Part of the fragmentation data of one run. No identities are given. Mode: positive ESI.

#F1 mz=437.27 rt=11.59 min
(437.24, 100)
(435.63, 8)
(252.89, 7)
(351.40, 7)
(301.21, 6)
(280.11, 6)
(435.21, 6)
(371.18, 6)
(66.48, 6)
(150.03, 6)
(366.73, 6)
(434.30, 6)
(185.88, 5)
(435.22, 5)
(245.95, 5)
(436.91, 5)
(435.24, 5)
(132.99, 5)
(67.88, 5)
(323.08, 5)
(195.12, 5)
(214.25, 5)

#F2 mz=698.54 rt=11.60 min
(226.95, 100)
(430.91, 76)
(698.49, 29)
(158.96, 25)
(566.89, 25)
(362.93, 20)
(696.51, 17)
(498.89, 15)
(218.78, 14)
(679.41, 14)
(634.87, 13)
(65.46, 12)
(530.47, 12)
(78.49, 11)
(696.64, 11)
(271.07, 10)
(294.94, 9)
(312.05, 9)
(431.92, 9)
(492.24, 9)
(695.44, 9)
(230.93, 9)

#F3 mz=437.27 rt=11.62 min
(437.24, 100)
(434.29, 13)
(371.17, 10)
(435.23, 8)
(184.89, 8)
(265.97, 6)
(435.48, 6)
(300.27, 5)
(319.16, 5)
(320.86, 5)
(437.34, 5)
(252.87, 5)
(289.49, 5)
(368.99, 5)
(374.26, 5)
(370.00, 5)
(111.24, 4)
(232.97, 4)
(315.17, 4)
(167.01, 4)
(321.87, 4)
(185.89, 4)

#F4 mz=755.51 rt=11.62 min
(711.38, 100)
(712.38, 59)
(710.38, 38)
(713.38, 14)
(752.41, 3)
(709.39, 3)
(753.40, 3)

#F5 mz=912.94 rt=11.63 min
(494.56, 100)
(495.57, 47)
(226.95, 28)
(158.97, 15)
(566.89, 14)
(269.95, 11)
(197.98, 9)
(677.87, 9)
(538.87, 8)
(223.95, 8)
(252.98, 8)
(270.00, 8)
(480.54, 8)
(362.93, 8)
(369.25, 8)
(405.14, 8)
(494.64, 8)
(441.30, 7)
(469.94, 7)
(423.02, 7)
(844.52, 7)
(442.81, 7)

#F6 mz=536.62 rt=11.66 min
(536.58, 100)
(494.53, 17)
(401.94, 12)
(284.29, 11)
(265.96, 10)
(226.95, 8)
(536.32, 8)
(129.99, 7)
(492.55, 7)
(399.35, 6)
(533.36, 6)
(505.29, 6)
(381.80, 5)
(158.97, 5)
(363.79, 5)
(533.81, 5)
(534.31, 5)
(128.95, 5)
(534.35, 5)
(458.95, 5)
(466.22, 5)
(470.79, 5)

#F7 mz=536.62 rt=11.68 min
(536.58, 100)
(284.30, 25)
(265.96, 21)
(226.95, 13)
(534.84, 12)
(282.31, 12)
(270.31, 10)
(254.28, 9)
(494.52, 9)
(158.96, 8)
(520.60, 8)
(536.33, 8)
(495.53, 8)
(533.31, 8)
(501.30, 8)
(102.09, 7)
(188.61, 7)
(265.12, 7)
(466.24, 7)
(122.10, 7)
(534.35, 7)
(318.79, 7)

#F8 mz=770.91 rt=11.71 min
(226.95, 100)
(430.92, 60)
(498.90, 40)
(362.93, 40)
(634.88, 36)
(566.89, 30)
(158.97, 28)
(702.87, 27)
(294.94, 15)
(265.97, 14)
(701.38, 14)
(770.65, 13)
(770.75, 12)
(767.57, 11)
(200.95, 10)
(568.90, 10)
(462.85, 10)
(768.44, 10)
(469.93, 9)
(676.85, 9)
(441.79, 9)
(663.86, 9)

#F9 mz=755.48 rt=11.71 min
(711.38, 100)
(712.38, 48)
(710.38, 40)
(713.39, 17)
(695.35, 8)
(696.35, 3)

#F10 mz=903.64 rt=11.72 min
(226.95, 100)
(903.57, 44)
(362.93, 26)
(770.85, 23)
(430.91, 19)
(702.85, 16)
(634.87, 16)
(294.94, 13)
(702.89, 13)
(771.87, 12)
(566.88, 12)
(483.55, 11)
(901.53, 11)
(381.31, 10)
(838.85, 10)
(662.31, 10)
(320.87, 10)
(132.99, 10)
(438.19, 9)
(678.89, 9)
(158.96, 9)
(304.98, 9)

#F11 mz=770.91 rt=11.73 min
(226.95, 100)
(430.92, 50)
(498.90, 47)
(158.96, 38)
(566.89, 28)
(634.88, 17)
(362.93, 16)
(265.96, 8)
(770.86, 8)
(568.91, 7)
(495.57, 7)
(60.21, 7)
(563.29, 7)
(494.56, 6)
(499.90, 6)
(687.50, 6)
(473.83, 6)
(143.98, 6)
(770.78, 6)
(468.38, 6)
(234.17, 5)
(295.98, 5)

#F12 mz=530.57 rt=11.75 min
(530.53, 100)
(226.95, 21)
(527.30, 8)
(530.32, 8)
(256.95, 7)
(527.35, 6)
(528.55, 6)
(393.01, 5)
(232.62, 5)
(155.07, 5)
(325.06, 5)
(331.16, 5)
(477.94, 5)
(527.21, 5)
(158.96, 4)
(463.26, 4)
(515.50, 4)
(294.94, 4)
(363.18, 4)
(500.90, 4)
(284.85, 4)
(464.03, 4)

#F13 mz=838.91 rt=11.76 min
(226.95, 100)
(566.89, 34)
(702.86, 24)
(158.96, 16)
(294.94, 16)
(362.93, 16)
(771.48, 13)
(430.91, 11)
(772.84, 10)
(498.91, 9)
(227.95, 9)
(634.87, 9)
(379.92, 8)
(150.13, 7)
(703.86, 7)
(772.48, 7)
(838.58, 7)
(268.98, 7)
(809.54, 6)
(217.10, 6)
(228.95, 6)
(253.96, 6)

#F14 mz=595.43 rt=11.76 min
(595.38, 100)
(525.29, 19)
(226.95, 19)
(282.31, 12)
(526.29, 12)
(158.96, 12)
(595.65, 12)
(294.93, 11)
(362.93, 11)
(430.91, 9)
(592.38, 9)
(322.88, 9)
(593.34, 9)
(184.89, 9)
(595.49, 8)
(316.30, 7)
(147.10, 7)
(129.99, 7)
(151.12, 7)
(320.86, 7)
(171.07, 7)
(200.95, 6)

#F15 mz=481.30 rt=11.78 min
(481.26, 100)
(441.30, 27)
(481.55, 16)
(226.95, 14)
(442.30, 11)
(438.46, 7)
(248.13, 7)
(188.10, 6)
(314.98, 6)
(479.21, 6)
(417.22, 6)
(446.27, 6)
(391.19, 6)
(343.92, 6)
(345.00, 6)
(186.09, 6)
(291.25, 5)
(411.24, 5)
(443.26, 5)
(418.16, 5)
(146.08, 5)
(199.09, 5)

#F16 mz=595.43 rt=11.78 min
(595.38, 100)
(525.28, 14)
(592.60, 13)
(526.29, 9)
(527.29, 8)
(222.66, 8)
(430.91, 8)
(595.50, 8)
(226.95, 7)
(492.55, 7)
(326.90, 7)
(595.66, 7)
(553.46, 7)
(243.12, 7)
(489.95, 7)
(158.96, 7)
(257.11, 6)
(295.16, 6)
(593.32, 6)
(593.36, 6)
(496.78, 6)
(228.13, 6)

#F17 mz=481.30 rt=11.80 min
(481.26, 100)
(441.30, 21)
(226.96, 12)
(481.55, 11)
(481.51, 8)
(442.31, 7)
(441.35, 7)
(188.10, 7)
(268.29, 6)
(478.77, 6)
(162.63, 6)
(206.08, 6)
(478.66, 5)
(478.22, 5)
(481.62, 5)
(413.27, 5)
(406.22, 5)
(479.23, 5)
(479.37, 5)
(345.17, 4)
(256.30, 4)
(258.28, 4)

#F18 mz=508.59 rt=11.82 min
(508.54, 100)
(256.26, 7)
(441.30, 4)
(257.26, 4)
(284.29, 3)
(508.32, 3)
(505.53, 2)
(437.24, 1)
(438.24, 1)
(298.67, 1)
(233.63, 1)
(165.02, 1)
(265.96, 1)
(466.49, 1)
(467.51, 1)
(241.11, 1)
(505.35, 1)
(438.46, 1)
(215.09, 1)
(285.33, 1)
(422.14, 1)
(127.04, 1)

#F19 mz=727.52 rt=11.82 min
(727.46, 100)
(685.43, 38)
(686.43, 14)
(456.84, 8)
(369.02, 8)
(321.17, 7)
(379.07, 7)
(197.97, 7)
(341.99, 7)
(325.08, 7)
(311.29, 7)
(473.15, 6)
(692.14, 6)
(136.11, 6)
(686.30, 6)
(226.95, 6)
(303.99, 6)
(322.92, 6)
(598.38, 6)
(727.20, 6)
(459.21, 6)
(494.57, 6)

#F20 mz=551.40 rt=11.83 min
(508.54, 100)
(551.35, 95)
(509.55, 39)
(551.63, 26)
(481.26, 24)
(136.11, 10)
(284.30, 9)
(549.48, 8)
(515.79, 8)
(509.42, 8)
(265.97, 7)
(282.31, 7)
(177.12, 7)
(551.20, 7)
(145.96, 6)
(534.56, 6)
(522.29, 6)
(548.32, 6)
(122.10, 6)
(171.10, 6)
(184.90, 6)
(211.00, 6)

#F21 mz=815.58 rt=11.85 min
(815.51, 100)
(226.95, 20)
(362.92, 13)
(813.45, 10)
(158.96, 10)
(813.69, 10)
(289.13, 9)
(150.13, 9)
(370.34, 9)
(238.91, 9)
(430.91, 8)
(317.20, 8)
(339.14, 8)
(525.83, 8)
(216.92, 8)
(714.78, 8)
(151.05, 7)
(432.47, 7)
(239.96, 7)
(555.27, 7)
(477.37, 7)
(648.56, 7)

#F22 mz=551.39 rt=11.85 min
(508.54, 100)
(551.35, 88)
(509.54, 29)
(481.26, 20)
(551.63, 18)
(158.96, 13)
(548.58, 12)
(228.24, 10)
(122.10, 10)
(135.00, 9)
(323.09, 9)
(355.20, 9)
(390.26, 9)
(328.60, 9)
(227.13, 9)
(477.77, 9)
(199.10, 8)
(295.18, 8)
(465.25, 8)
(548.34, 8)
(156.07, 8)
(345.02, 8)

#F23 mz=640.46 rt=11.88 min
(640.41, 100)
(226.95, 33)
(283.26, 27)
(573.33, 18)
(186.09, 15)
(569.32, 14)
(637.49, 13)
(514.35, 13)
(638.35, 13)
(275.10, 13)
(570.35, 13)
(125.13, 12)
(284.26, 12)
(473.12, 12)
(591.04, 12)
(53.79, 12)
(270.99, 11)
(123.09, 11)
(403.05, 11)
(362.93, 11)
(638.66, 11)
(136.11, 11)

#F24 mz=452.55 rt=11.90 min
(452.52, 100)
(315.16, 8)
(452.38, 7)
(413.26, 6)
(329.16, 6)
(182.89, 5)
(216.92, 5)
(452.31, 5)
(383.28, 5)
(450.48, 5)
(201.06, 5)
(256.27, 4)
(450.19, 4)
(452.61, 4)
(381.09, 4)
(431.42, 4)
(449.49, 4)
(450.27, 4)
(452.23, 4)

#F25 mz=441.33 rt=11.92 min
(441.30, 100)
(371.17, 16)
(441.36, 16)
(438.24, 14)
(265.96, 13)
(438.50, 12)
(439.50, 10)
(275.11, 9)
(441.47, 9)
(439.25, 9)
(129.99, 8)
(441.02, 8)
(215.26, 8)
(439.29, 8)
(154.13, 7)
(438.42, 7)
(439.20, 7)
(347.47, 7)
(384.72, 7)
(381.39, 7)
(397.43, 7)
(273.11, 7)

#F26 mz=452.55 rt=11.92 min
(452.52, 100)
(226.95, 6)
(419.76, 6)
(296.25, 6)
(436.34, 5)
(278.96, 5)
(217.11, 5)
(227.09, 5)
(214.25, 4)
(413.27, 4)
(415.28, 4)
(452.22, 4)
(452.82, 4)
(340.77, 4)
(449.33, 4)
(452.39, 3)
(452.66, 3)
(393.20, 3)

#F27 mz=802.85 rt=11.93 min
(226.95, 100)
(430.91, 26)
(498.91, 22)
(158.96, 19)
(634.88, 17)
(566.90, 16)
(362.93, 14)
(243.94, 13)
(455.34, 12)
(413.05, 11)
(770.83, 10)
(633.10, 10)
(651.88, 10)
(321.92, 10)
(499.90, 10)
(219.12, 9)
(326.88, 9)
(633.45, 9)
(315.08, 9)
(505.24, 9)
(798.76, 9)
(799.67, 9)

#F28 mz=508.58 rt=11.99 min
(508.54, 100)
(256.26, 7)
(508.34, 7)
(441.30, 6)
(284.30, 5)
(506.56, 4)
(285.30, 4)
(506.53, 4)
(257.27, 4)
(505.55, 4)
(438.24, 4)
(437.23, 3)
(508.70, 3)
(96.09, 3)
(443.25, 3)
(443.54, 3)
(442.87, 3)
(439.16, 3)
(46.11, 3)
(327.34, 3)
(281.30, 2)
(374.88, 2)

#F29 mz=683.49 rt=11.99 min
(683.43, 100)
(362.93, 15)
(226.95, 9)
(265.96, 9)
(613.34, 9)
(681.43, 9)
(232.42, 8)
(429.08, 7)
(203.16, 7)
(228.21, 7)
(650.93, 6)
(681.38, 6)
(343.22, 6)
(173.08, 6)
(230.14, 6)
(251.93, 6)
(680.68, 6)
(327.05, 5)
(537.24, 5)
(681.58, 5)
(285.01, 5)
(317.12, 5)

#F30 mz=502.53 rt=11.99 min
(502.49, 100)
(500.52, 40)
(226.95, 25)
(437.24, 24)
(468.31, 24)
(502.34, 20)
(175.02, 18)
(320.87, 14)
(333.13, 13)
(438.25, 12)
(232.13, 11)
(188.11, 11)
(184.89, 10)
(487.32, 10)
(461.02, 10)
(228.96, 9)
(369.25, 9)
(159.97, 9)
(399.23, 9)
(157.12, 9)
(193.01, 9)
(458.95, 9)

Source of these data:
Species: Cyanobacteria
Instrument: maXis
Preparation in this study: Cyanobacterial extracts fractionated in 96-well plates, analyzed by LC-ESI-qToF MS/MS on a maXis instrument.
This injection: method: LC-ESI-qToF MS/MS, maXis
Dataset: Cyanobacteria
Accession: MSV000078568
